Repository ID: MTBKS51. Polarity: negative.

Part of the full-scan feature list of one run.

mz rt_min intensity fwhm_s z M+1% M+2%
184.868 17.33 2.1e1 6 - - -
114.932 17.33 1.7e1 9 - - -
216.849 17.34 2.0e1 4 - - -
145.930 17.34 9.2e0 2 - - -
618.958 17.34 8.1e0 8 - - -
681.528 17.35 3.7e1 4 - - -
495.314 17.35 2.2e1 6 - - -
118.926 17.35 1.4e1 4 - - -
474.265 17.35 1.0e1 6 - - -
791.563 17.35 7.1e0 4 - - -
139.943 17.35 6.4e0 4 - - -
1197.953 17.35 5.1e0 5 - - -
437.346 17.36 2.2e1 5 - - -
752.553 17.36 6.1e0 6 - - -
698.527 17.37 4.2e1 5 - - -
695.522 17.37 2.4e1 6 - - -
339.201 17.37 2.3e1 7 - - -
495.332 17.37 2.0e1 6 - - -
197.802 17.37 1.8e1 4 - - -
901.675 17.37 1.3e1 3 - - -
653.500 17.37 1.2e1 4 - - -
625.462 17.37 1.0e1 4 - - -
132.866 17.38 1.9e1 3 - - -
931.589 17.39 7.1e0 4 - - -
120.901 17.39 1.0e1 4 - - -
485.272 17.40 4.0e1 6 - - -
466.331 17.41 3.9e1 6 - - -
236.817 17.41 3.3e1 9 - - -
150.887 17.41 1.7e1 5 - - -
715.475 17.41 1.0e1 4 - - -
793.523 17.41 7.5e0 5 - - -
691.521 17.42 3.2e1 3 - - -
681.512 17.42 3.1e1 9 - - -
684.502 17.42 2.9e1 6 - - -
713.185 17.42 2.8e1 8 - - -
437.332 17.42 2.3e1 6 - - -
926.214 17.42 1.8e1 4 - - -
917.660 17.42 1.6e1 4 - - -
696.530 17.42 1.4e1 3 - - -
667.507 17.43 3.6e1 6 - - -
